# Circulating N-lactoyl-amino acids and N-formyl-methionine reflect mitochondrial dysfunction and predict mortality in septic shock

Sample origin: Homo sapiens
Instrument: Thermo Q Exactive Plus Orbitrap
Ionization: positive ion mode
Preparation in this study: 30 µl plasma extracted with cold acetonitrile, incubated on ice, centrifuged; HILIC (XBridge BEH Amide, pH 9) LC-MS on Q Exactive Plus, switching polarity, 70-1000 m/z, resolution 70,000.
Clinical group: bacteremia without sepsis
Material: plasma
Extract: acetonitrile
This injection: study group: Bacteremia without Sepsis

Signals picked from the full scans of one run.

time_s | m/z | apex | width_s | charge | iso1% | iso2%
129 | 652.411 | 5.6e6 | 19 | 1 | 30 | 8
129 | 357.235 | 2.7e6 | 20 | - | - | -
129 | 696.437 | 1.5e6 | 20 | - | - | -
130 | 212.118 | 2.2e6 | 17 | - | - | -
131 | 335.223 | 2.7e6 | 20 | 2 | 33 | -
133 | 524.371 | 5.4e6 | 24 | 1 | 28 | -
133 | 307.202 | 3.5e6 | 17 | 1 | 15 | -
133 | 428.069 | 2.1e6 | 19 | 1 | 16 | -
136 | 496.340 | 2.7e7 | 23 | 1 | 26 | 4
136 | 153.066 | 1.9e7 | 14 | 1 | 8 | 1
136 | 522.356 | 4.1e6 | 19 | - | - | -
136 | 169.097 | 2.2e6 | 14 | 1 | 9 | -
136 | 342.264 | 2.1e6 | 18 | - | - | -
141 | 268.191 | 1.7e7 | 15 | 1 | 17 | 1
141 | 183.113 | 2.8e6 | 12 | 1 | 9 | -
145 | 314.233 | 1.2e7 | 23 | 1 | 18 | 2
145 | 316.248 | 6.3e6 | 22 | 1 | 19 | 2
145 | 416.316 | 3.4e6 | 31 | 1 | 27 | -
156 | 121.072 | 4.7e6 | 9 | 1 | 2 | -
157 | 312.217 | 2.4e6 | 21 | 1 | 18 | -
158 | 172.040 | 3.5e6 | 10 | 1 | 5 | 4
158 | 86.060 | 1.6e6 | 13 | 1 | 5 | -
158 | 150.058 | 1.6e6 | 12 | 1 | 6 | 5
164 | 450.321 | 2.5e6 | 32 | - | - | -
168 | 310.201 | 2.2e7 | 21 | 1 | 18 | 2
168 | 291.236 | 1.9e7 | 20 | 1 | 16 | 1
168 | 288.217 | 7.3e6 | 20 | 1 | 16 | 1
168 | 128.082 | 1.7e6 | 9 | 1 | 5 | -
175 | 154.061 | 1.5e6 | 5 | - | - | -
179 | 324.059 | 2.6e6 | 11 | 1 | 12 | 6
179 | 154.061 | 2.4e6 | 7 | 1 | 6 | -
179 | 286.104 | 1.9e6 | 10 | 1 | 11 | 2
180 | 308.085 | 5.4e6 | 10 | 1 | 11 | 2
182 | 305.086 | 3.2e6 | 10 | 1 | 12 | -
182 | 151.062 | 2.7e6 | 11 | 1 | 6 | -
186 | 159.028 | 1.2e7 | 6 | 1 | 5 | -
186 | 175.002 | 2.8e6 | 6 | 1 | 6 | 7
188 | 295.066 | 2.0e6 | 6 | 1 | 9 | -
189 | 137.046 | 4.7e7 | 7 | 1 | 5 | -
189 | 375.261 | 4.7e6 | 7 | 2 | 40 | -
190 | 286.201 | 6.9e7 | 12 | 1 | 16 | 1
190 | 247.144 | 4.8e6 | 11 | 1 | 18 | -
191 | 250.105 | 1.3e7 | 6 | 1 | 9 | -
192 | 136.048 | 7.6e6 | 9 | 1 | 6 | 34
192 | 114.061 | 5.4e6 | 8 | - | - | -
192 | 332.243 | 2.5e6 | 12 | 1 | 16 | -
193 | 114.080 | 1.6e6 | 5 | - | - | -
195 | 249.107 | 3.6e6 | 8 | 1 | 8 | -
195 | 114.108 | 1.8e6 | 6 | - | - | -
196 | 227.125 | 2.4e8 | 9 | 1 | 9 | -
196 | 228.122 | 5.1e6 | 9 | 1 | 4 | -
197 | 114.066 | 1.4e9 | 12 | 1 | 0 | -
197 | 115.069 | 6.2e7 | 12 | 1 | 2 | -
197 | 115.063 | 1.5e7 | 12 | 1 | 4 | -
197 | 339.141 | 2.3e6 | 10 | 1 | 14 | -
199 | 114.063 | 8.6e6 | 12 | 1 | 5 | 6
202 | 114.069 | 1.2e7 | 13 | - | - | -
202 | 114.071 | 5.7e6 | 12 | - | - | -
203 | 166.072 | 3.6e6 | 9 | 1 | 8 | -
205 | 260.186 | 6.9e6 | 8 | 1 | 14 | -
205 | 247.092 | 4.9e6 | 8 | 1 | 10 | -
205 | 115.050 | 4.0e6 | 8 | - | - | -
209 | 271.092 | 4.3e6 | 9 | 1 | 12 | 1
213 | 163.042 | 1.8e6 | 5 | 1 | 6 | 4
214 | 181.053 | 1.1e7 | 8 | 1 | 6 | 4
216 | 338.050 | 3.1e6 | 20 | - | - | -
217 | 432.311 | 1.2e7 | 6 | 1 | 28 | 4
217 | 547.305 | 2.4e6 | 6 | 1 | 29 | -
219 | 243.134 | 1.7e7 | 6 | 1 | 12 | 1
219 | 414.300 | 8.2e6 | 7 | 1 | 28 | 4
219 | 100.051 | 3.4e6 | 5 | - | - | -
219 | 84.044 | 2.5e6 | 6 | - | - | -
219 | 91.054 | 2.4e6 | 6 | 1 | 6 | -
219 | 340.047 | 2.4e6 | 19 | - | - | -
219 | 446.054 | 1.7e6 | 20 | - | - | -
219 | 444.056 | 1.5e6 | 19 | - | - | -
220 | 713.067 | 5.4e6 | 22 | 1 | 11 | 75
220 | 711.070 | 4.4e6 | 22 | 1 | 11 | -
220 | 709.073 | 2.2e6 | 22 | 1 | 9 | -
221 | 265.119 | 3.1e8 | 5 | 1 | 14 | 1
221 | 130.050 | 3.4e7 | 6 | 1 | 6 | 1
221 | 248.092 | 7.7e6 | 5 | 1 | 14 | -
221 | 129.066 | 5.0e6 | 6 | 1 | 2 | -
221 | 247.108 | 4.9e6 | 5 | 1 | 13 | -
221 | 147.076 | 3.6e6 | 6 | 1 | 7 | -
221 | 136.076 | 2.9e6 | 5 | 1 | 7 | -
221 | 717.061 | 2.4e6 | 22 | 1 | 8 | 42
221 | 266.116 | 1.8e6 | 8 | - | - | -
222 | 313.085 | 1.3e7 | 6 | 1 | 13 | 4
222 | 280.154 | 9.3e6 | 8 | 1 | 15 | 1
222 | 302.123 | 1.5e6 | 5 | - | - | -
223 | 304.212 | 7.6e6 | 7 | 1 | 17 | 2
223 | 100.051 | 4.8e6 | 6 | 1 | 4 | 5
223 | 240.102 | 4.0e6 | 8 | 1 | 16 | -
224 | 169.061 | 1.2e7 | 11 | 1 | 8 | -
226 | 130.061 | 1.4e7 | 8 | 1 | 4 | 1
227 | 121.028 | 2.0e6 | 6 | 1 | 8 | -
228 | 255.227 | 4.3e7 | 7 | 1 | 12 | 1
229 | 246.170 | 1.5e7 | 11 | 1 | 12 | 1
230 | 160.133 | 1.8e7 | 6 | 1 | 9 | -
230 | 146.027 | 4.1e6 | 6 | 1 | 5 | 5
230 | 142.123 | 2.6e6 | 6 | 1 | 8 | -
230 | 162.055 | 1.6e6 | 5 | 1 | 9 | -
230 | 266.139 | 1.6e6 | 6 | 1 | 14 | -
232 | 137.046 | 2.2e6 | 5 | 1 | 5 | -
232 | 269.138 | 1.5e6 | 5 | 1 | 15 | -
233 | 174.033 | 3.6e6 | 7 | 1 | 5 | 4
238 | 379.107 | 2.1e6 | 6 | 1 | 17 | -
243 | 118.123 | 1.8e6 | 6 | 1 | 7 | 12
244 | 205.097 | 8.1e7 | 6 | 1 | 12 | -
244 | 188.071 | 5.2e7 | 6 | 1 | 12 | -
244 | 159.092 | 2.5e6 | 7 | 1 | 9 | -
244 | 249.061 | 2.2e6 | 7 | 1 | 11 | -
244 | 409.187 | 2.0e6 | 5 | 1 | 23 | -
244 | 146.060 | 1.8e6 | 7 | 1 | 10 | -
245 | 175.071 | 2.9e7 | 7 | 1 | 6 | 1
245 | 227.079 | 1.1e7 | 6 | 1 | 14 | -
245 | 259.049 | 1.1e7 | 5 | 1 | 7 | 4
245 | 103.054 | 9.1e6 | 4 | 1 | 11 | -
245 | 243.053 | 6.3e6 | 7 | 1 | 11 | 5
245 | 453.151 | 2.6e6 | 7 | 1 | 20 | -
245 | 144.102 | 2.5e6 | 6 | 1 | 7 | -
246 | 166.086 | 3.3e8 | 7 | 1 | 10 | -
246 | 120.081 | 1.5e8 | 7 | 1 | 8 | -
246 | 118.065 | 3.1e6 | 8 | 1 | 9 | 9
246 | 149.060 | 3.0e6 | 7 | 1 | 9 | -
246 | 131.049 | 2.6e6 | 7 | 1 | 12 | -
246 | 107.049 | 1.8e6 | 7 | 1 | 8 | -
246 | 364.225 | 1.7e6 | 6 | 2 | 38 | -
248 | 595.349 | 1.9e7 | 7 | 1 | 36 | 7
248 | 622.364 | 1.2e7 | 6 | 1 | 27 | 6
248 | 192.105 | 8.4e6 | 6 | 1 | 9 | 4
248 | 175.079 | 5.0e6 | 6 | 1 | 8 | 6
248 | 666.390 | 3.5e6 | 5 | 1 | 26 | 12
248 | 192.065 | 2.5e6 | 7 | 1 | 13 | -
249 | 578.338 | 3.6e7 | 5 | 1 | 26 | 5
249 | 235.173 | 3.1e7 | 6 | 1 | 12 | 1
249 | 209.092 | 1.3e7 | 7 | 1 | 10 | -
249 | 593.333 | 1.1e7 | 7 | 1 | 38 | -
249 | 231.074 | 6.0e6 | 7 | 1 | 12 | -
249 | 120.084 | 2.3e6 | 7 | - | - | -
249 | 281.113 | 1.7e6 | 6 | - | - | -
250 | 534.312 | 8.0e7 | 6 | 1 | 24 | 5
250 | 539.267 | 4.0e6 | 5 | 1 | 25 | -
250 | 591.317 | 2.3e6 | 8 | 1 | 36 | -
251 | 490.286 | 1.7e8 | 5 | 1 | 23 | 4
251 | 232.154 | 1.6e7 | 8 | 1 | 14 | -
251 | 495.241 | 9.5e6 | 5 | 1 | 24 | 5
251 | 511.215 | 2.9e6 | 6 | 1 | 23 | -
252 | 446.260 | 2.6e8 | 5 | 1 | 20 | 4
252 | 86.096 | 2.0e7 | 3 | 1 | 10 | -
252 | 451.215 | 1.9e7 | 5 | 1 | 21 | 4
252 | 246.108 | 6.2e6 | 7 | 1 | 8 | -
252 | 467.189 | 5.4e6 | 5 | 1 | 23 | 8
252 | 429.233 | 3.1e6 | 5 | 1 | 15 | -
252 | 473.197 | 2.0e6 | 6 | - | - | -
252 | 103.039 | 1.7e6 | 5 | - | - | -
253 | 402.233 | 3.6e8 | 5 | 1 | 18 | 3
253 | 407.188 | 2.7e7 | 6 | 1 | 18 | 3
253 | 385.207 | 9.9e6 | 5 | 1 | 17 | 3
253 | 423.162 | 7.6e6 | 5 | 1 | 16 | 6
253 | 429.170 | 2.3e6 | 6 | - | - | -
253 | 443.260 | 1.5e6 | 7 | - | - | -
255 | 358.207 | 2.8e8 | 6 | 1 | 16 | 3
255 | 86.096 | 5.7e7 | 3 | 1 | 4 | -
255 | 341.180 | 2.3e7 | 6 | 1 | 14 | 3
255 | 133.105 | 1.2e7 | 7 | 1 | 3 | -
256 | 132.102 | 1.7e8 | 7 | 1 | 0 | -
256 | 363.162 | 2.9e7 | 7 | 1 | 15 | 2
256 | 379.136 | 5.4e6 | 6 | 1 | 21 | 6
256 | 399.234 | 1.8e6 | 7 | 1 | 19 | -
257 | 314.181 | 2.3e8 | 5 | 1 | 13 | 2
257 | 297.154 | 6.0e7 | 5 | 1 | 12 | 2
257 | 86.096 | 4.4e7 | 6 | - | - | -
257 | 319.136 | 3.7e7 | 6 | 1 | 12 | 2
257 | 335.110 | 4.5e6 | 5 | 1 | 14 | 6
257 | 355.207 | 3.3e6 | 6 | 1 | 15 | -
257 | 342.212 | 1.9e6 | 5 | 1 | 15 | -
257 | 257.074 | 1.7e6 | 6 | - | - | -
258 | 267.059 | 1.1e7 | 7 | 1 | 10 | 1
260 | 253.128 | 1.3e8 | 5 | 1 | 11 | 1
260 | 270.155 | 1.2e8 | 5 | 1 | 11 | 1
260 | 275.110 | 5.7e7 | 5 | 1 | 10 | 2
260 | 241.070 | 6.0e6 | 6 | 2 | 21 | -
260 | 291.084 | 5.5e6 | 5 | 1 | 10 | 7
260 | 235.118 | 5.1e6 | 5 | 1 | 8 | -
260 | 481.132 | 4.9e6 | 7 | 1 | 19 | 8
260 | 311.181 | 4.5e6 | 7 | 1 | 13 | 2
260 | 298.186 | 4.2e6 | 5 | 1 | 11 | -
260 | 207.123 | 3.7e6 | 5 | 1 | 9 | 3
260 | 103.039 | 2.6e6 | 8 | - | - | -
260 | 503.114 | 2.3e6 | 7 | 1 | 23 | 7
260 | 142.086 | 1.9e6 | 7 | 1 | 7 | -
260 | 133.086 | 1.5e6 | 7 | - | - | -
262 | 276.181 | 5.6e6 | 7 | 1 | 16 | 2
262 | 242.100 | 4.1e6 | 6 | 1 | 10 | -
262 | 220.118 | 3.5e6 | 6 | 1 | 10 | -
263 | 231.084 | 4.0e7 | 4 | 1 | 8 | 1
263 | 191.091 | 3.2e6 | 6 | 1 | 9 | -
263 | 247.058 | 1.8e6 | 5 | - | - | -
264 | 209.102 | 5.4e7 | 5 | 1 | 9 | 1
264 | 202.119 | 2.3e7 | 9 | 1 | 8 | -
264 | 246.109 | 1.9e7 | 6 | 1 | 9 | 1
264 | 226.129 | 1.1e7 | 5 | 1 | 9 | -
264 | 163.096 | 5.7e6 | 5 | 1 | 8 | -
264 | 254.160 | 2.9e6 | 5 | 1 | 10 | -
264 | 267.155 | 2.4e6 | 5 | - | - | -
264 | 268.090 | 2.4e6 | 6 | 1 | 8 | -
264 | 114.066 | 1.5e6 | 16 | - | - | -
265 | 340.196 | 3.0e6 | 6 | 1 | 15 | -
265 | 100.076 | 1.9e6 | 6 | 1 | 7 | -
266 | 132.102 | 9.5e7 | 7 | 1 | 7 | -
266 | 86.096 | 4.7e7 | 6 | 1 | 0 | -
266 | 87.100 | 2.7e6 | 6 | 1 | 2 | -
267 | 130.086 | 2.0e7 | 6 | 1 | 7 | 1
267 | 84.081 | 2.9e6 | 6 | 1 | 5 | -
269 | 182.081 | 1.7e6 | 8 | 1 | 9 | -
271 | 165.076 | 1.9e6 | 6 | 1 | 7 | -
271 | 184.058 | 1.6e6 | 5 | - | - | -
271 | 175.058 | 1.6e6 | 6 | 1 | 7 | -
271 | 182.102 | 1.5e6 | 6 | - | - | -
272 | 158.118 | 9.1e6 | 6 | 1 | 8 | -
272 | 244.079 | 7.6e6 | 8 | 1 | 8 | 1
272 | 187.058 | 7.4e6 | 6 | 1 | 7 | -
272 | 139.050 | 6.2e6 | 6 | 1 | 7 | -
272 | 146.081 | 4.1e6 | 6 | 1 | 7 | -
272 | 168.063 | 3.3e6 | 5 | - | - | -
274 | 150.058 | 4.2e7 | 5 | 1 | 6 | 4
274 | 218.139 | 4.0e7 | 5 | 1 | 11 | 1
274 | 221.158 | 3.4e7 | 5 | 1 | 11 | 1
274 | 133.032 | 1.1e7 | 5 | 1 | 6 | 5
274 | 104.053 | 4.2e6 | 5 | 1 | 4 | 4
276 | 104.107 | 1.3e8 | 11 | - | - | -
276 | 503.114 | 6.8e6 | 10 | 1 | 20 | 7
276 | 374.035 | 3.0e6 | 6 | 1 | 14 | 6
277 | 241.070 | 8.7e7 | 6 | 2 | 20 | -
277 | 481.132 | 7.7e7 | 6 | 1 | 22 | 8
277 | 242.068 | 7.3e6 | 6 | 2 | 18 | -
279 | 118.086 | 6.9e8 | 8 | 1 | 0 | -
279 | 235.165 | 1.2e8 | 5 | 1 | 10 | 1
279 | 119.090 | 3.9e7 | 8 | 1 | 2 | -
279 | 221.186 | 2.9e7 | 7 | 1 | 11 | 1
279 | 257.147 | 2.8e7 | 6 | 1 | 11 | 1
279 | 261.181 | 2.2e7 | 5 | 1 | 13 | -
279 | 140.068 | 1.5e7 | 7 | 1 | 4 | -
279 | 247.202 | 4.0e6 | 6 | 1 | 14 | -
279 | 283.163 | 2.4e6 | 6 | 1 | 15 | -
279 | 156.042 | 1.8e6 | 7 | - | - | -
279 | 352.244 | 1.5e6 | 5 | 1 | 13 | -
281 | 144.102 | 6.4e7 | 8 | 1 | 0 | -
281 | 145.105 | 4.9e6 | 8 | 1 | 2 | -
283 | 176.139 | 8.9e6 | 9 | 1 | 8 | -
283 | 118.083 | 1.9e6 | 5 | - | - | -
284 | 178.086 | 2.2e6 | 6 | 1 | 10 | -
285 | 104.107 | 2.8e8 | 6 | 1 | 0 | -
285 | 105.110 | 1.5e7 | 7 | 1 | 3 | -
285 | 411.049 | 2.5e6 | 7 | 1 | 9 | -
287 | 182.081 | 7.7e7 | 6 | 1 | 10 | -
287 | 123.044 | 4.5e6 | 5 | 1 | 7 | -
287 | 179.005 | 1.7e6 | 7 | 1 | 5 | -
287 | 380.095 | 1.5e6 | 6 | 1 | 18 | -
288 | 165.055 | 1.4e7 | 6 | 1 | 9 | -
288 | 136.076 | 1.3e7 | 6 | 1 | 8 | -
288 | 119.049 | 2.4e6 | 6 | - | - | -
288 | 147.044 | 2.0e6 | 6 | 1 | 8 | -
288 | 180.049 | 1.9e6 | 6 | - | - | -
289 | 138.055 | 1.1e7 | 6 | 1 | 6 | -
289 | 72.081 | 4.8e6 | 5 | - | - | -
289 | 246.108 | 4.4e6 | 6 | 1 | 10 | -
289 | 508.198 | 2.4e6 | 6 | 1 | 22 | -
290 | 350.085 | 3.0e7 | 6 | 1 | 14 | 2
290 | 509.177 | 1.3e7 | 6 | 1 | 25 | 6
290 | 152.071 | 1.1e7 | 5 | 1 | 8 | -
290 | 366.058 | 1.0e7 | 7 | 1 | 15 | 5
290 | 148.097 | 7.1e6 | 4 | 1 | 11 | -
291 | 72.081 | 3.1e7 | 4 | 1 | 6 | -
291 | 445.182 | 3.0e7 | 5 | 1 | 19 | 3
291 | 345.129 | 1.5e7 | 6 | 1 | 14 | 3
291 | 386.156 | 8.4e6 | 5 | 1 | 15 | -
291 | 475.192 | 7.1e6 | 5 | 1 | 21 | -
291 | 328.103 | 6.0e6 | 6 | 1 | 15 | 2
291 | 485.163 | 2.1e6 | 6 | 1 | 19 | -
292 | 160.097 | 3.7e6 | 6 | 1 | 7 | -
292 | 130.086 | 2.8e6 | 7 | 1 | 7 | -
292 | 155.082 | 2.7e6 | 6 | 1 | 9 | -
294 | 126.022 | 2.3e7 | 5 | 1 | 2 | 4
294 | 171.076 | 4.2e6 | 5 | - | - | -
294 | 212.103 | 3.6e6 | 6 | 1 | 10 | -
294 | 158.067 | 2.4e6 | 12 | 1 | 7 | -
294 | 148.004 | 2.2e6 | 5 | 1 | 3 | 5
295 | 72.081 | 2.0e7 | 5 | 1 | 2 | -
295 | 104.071 | 5.0e6 | 6 | - | - | -
295 | 262.165 | 1.5e6 | 5 | 1 | 12 | -
296 | 171.076 | 3.0e7 | 4 | 1 | 8 | 1
296 | 86.096 | 3.6e6 | 5 | 1 | 6 | -
297 | 104.071 | 2.6e7 | 8 | 1 | 4 | -
297 | 652.338 | 1.0e7 | 6 | 1 | 31 | 7
297 | 85.028 | 4.3e6 | 7 | 1 | 4 | -
298 | 204.123 | 4.3e8 | 6 | 1 | 10 | 1
298 | 207.142 | 7.0e7 | 6 | 1 | 10 | 1
298 | 407.239 | 3.6e6 | 5 | - | - | -
298 | 205.121 | 1.6e6 | 6 | - | - | -
299 | 608.312 | 4.2e7 | 6 | 1 | 27 | 6
299 | 613.268 | 5.4e6 | 5 | 1 | 28 | 6
299 | 226.105 | 4.0e6 | 6 | 1 | 10 | -
299 | 432.270 | 2.7e6 | 5 | - | - | -
301 | 229.155 | 1.0e8 | 6 | 1 | 12 | 1
301 | 251.136 | 1.9e6 | 5 | - | - | -
302 | 564.286 | 1.1e7 | 5 | 1 | 24 | 6
302 | 219.027 | 2.4e6 | 21 | 1 | 8 | -
302 | 569.241 | 1.6e6 | 5 | 1 | 34 | -
303 | 130.086 | 7.4e6 | 8 | 1 | 5 | -
303 | 104.107 | 3.7e6 | 9 | - | - | -
303 | 175.108 | 2.1e6 | 6 | - | - | -
303 | 195.074 | 2.0e6 | 5 | - | - | -
303 | 137.071 | 1.8e6 | 9 | - | - | -
303 | 212.103 | 1.7e6 | 5 | - | - | -
304 | 116.071 | 5.0e8 | 6 | 1 | 0 | -
304 | 203.053 | 1.3e8 | 15 | 1 | 7 | 1
304 | 117.074 | 3.0e7 | 6 | 1 | 2 | -
304 | 173.092 | 2.0e7 | 6 | 1 | 7 | -
304 | 186.113 | 1.3e7 | 10 | 1 | 10 | -
304 | 70.065 | 1.1e7 | 6 | 1 | 7 | -
304 | 241.155 | 7.9e6 | 6 | 1 | 13 | -
304 | 205.068 | 7.8e6 | 6 | 1 | 7 | -
304 | 126.022 | 3.1e6 | 7 | - | - | -
304 | 145.097 | 2.9e6 | 6 | - | - | -
304 | 389.136 | 1.8e6 | 13 | - | - | -
304 | 383.116 | 1.7e6 | 13 | 1 | 12 | -
305 | 209.073 | 6.1e7 | 14 | 1 | 0 | 2
305 | 244.079 | 6.1e6 | 13 | 1 | 10 | -
305 | 182.081 | 5.6e6 | 13 | 1 | 9 | -
305 | 208.069 | 3.8e6 | 14 | - | - | -
305 | 250.099 | 3.5e6 | 13 | 1 | 3 | -
305 | 182.048 | 3.4e6 | 8 | 1 | 6 | -
305 | 520.260 | 2.4e6 | 6 | 1 | 23 | -
305 | 122.081 | 2.1e6 | 7 | - | - | -
305 | 158.067 | 1.7e6 | 9 | - | - | -
306 | 174.124 | 2.6e6 | 6 | - | - | -
306 | 86.096 | 1.6e6 | 5 | - | - | -
308 | 141.066 | 8.9e7 | 5 | - | - | -
308 | 648.335 | 2.3e6 | 6 | 1 | 31 | 7
308 | 626.353 | 1.7e6 | 5 | 1 | 32 | -
309 | 268.154 | 1.9e8 | 6 | 1 | 15 | 1
309 | 147.047 | 4.1e7 | 6 | 1 | 7 | 4
309 | 164.074 | 3.3e7 | 6 | 1 | 6 | 4
309 | 248.149 | 2.3e7 | 5 | 1 | 10 | -
309 | 157.061 | 2.0e7 | 6 | 1 | 6 | 1
309 | 204.134 | 1.1e7 | 8 | 1 | 8 | -
309 | 282.120 | 8.7e6 | 6 | 1 | 11 | -
309 | 188.128 | 3.5e6 | 8 | 1 | 13 | -
309 | 204.087 | 1.8e6 | 6 | 1 | 9 | -
309 | 119.016 | 1.7e6 | 6 | - | - | -
310 | 198.097 | 1.1e7 | 9 | 1 | 6 | 1
310 | 204.118 | 5.1e6 | 9 | - | - | -
310 | 180.087 | 4.7e6 | 10 | 1 | 6 | -
310 | 312.111 | 3.1e6 | 6 | 1 | 12 | -
310 | 186.107 | 2.5e6 | 9 | - | - | -
310 | 241.070 | 1.8e6 | 12 | 2 | 17 | -
310 | 161.092 | 1.8e6 | 6 | - | - | -
310 | 86.096 | 1.7e6 | 14 | - | - | -
310 | 318.131 | 1.5e6 | 6 | - | - | -
311 | 247.093 | 5.1e7 | 6 | 1 | 10 | 1
311 | 414.054 | 1.3e7 | 6 | 1 | 15 | 8
311 | 104.071 | 1.2e7 | 3 | 1 | 16 | 1
312 | 555.053 | 1.8e6 | 6 | - | - | -
313 | 148.097 | 2.6e6 | 16 | 1 | 7 | -
313 | 286.120 | 2.4e6 | 5 | - | - | -
315 | 106.086 | 6.5e6 | 6 | 1 | 5 | -
315 | 263.074 | 2.8e6 | 6 | 1 | 9 | -
315 | 162.113 | 1.9e6 | 6 | 1 | 6 | -
316 | 132.077 | 2.6e6 | 5 | - | - | -
316 | 344.134 | 2.1e6 | 5 | 1 | 15 | -
316 | 146.093 | 1.6e6 | 6 | - | - | -
317 | 269.125 | 1.1e7 | 5 | 1 | 11 | -
317 | 280.139 | 1.1e7 | 5 | 1 | 11 | -
317 | 286.159 | 5.1e6 | 5 | - | - | -
318 | 169.036 | 1.3e7 | 6 | 1 | 5 | -
318 | 122.081 | 2.5e6 | 13 | 1 | 4 | -
318 | 134.081 | 2.5e6 | 6 | 1 | 5 | -
318 | 592.317 | 2.0e6 | 5 | 1 | 23 | -
319 | 295.129 | 4.8e6 | 5 | 1 | 14 | -
319 | 131.118 | 2.1e6 | 8 | 1 | 6 | -
320 | 548.291 | 8.3e6 | 5 | 1 | 23 | 6
320 | 90.055 | 5.5e6 | 5 | 1 | 3 | -
320 | 417.198 | 4.2e6 | 6 | 1 | 17 | 3
320 | 148.043 | 2.7e6 | 5 | - | - | -
322 | 555.054 | 1.8e8 | 5 | 1 | 25 | 13
322 | 593.009 | 2.4e7 | 4 | 1 | 24 | -
322 | 504.265 | 1.2e7 | 4 | 1 | 22 | -
322 | 577.035 | 1.0e7 | 4 | - | - | -
322 | 396.043 | 4.0e6 | 5 | - | - | -
322 | 160.097 | 2.2e6 | 6 | 1 | 7 | -
322 | 166.086 | 1.8e6 | 5 | 1 | 12 | -
323 | 525.194 | 8.3e6 | 5 | - | - | -
323 | 143.082 | 3.6e6 | 5 | 1 | 7 | -
323 | 219.027 | 1.8e6 | 5 | - | - | -
324 | 601.106 | 2.5e6 | 4 | - | - | -
325 | 557.080 | 3.4e6 | 5 | 1 | 21 | 22
325 | 119.925 | 1.8e6 | 5 | - | - | -
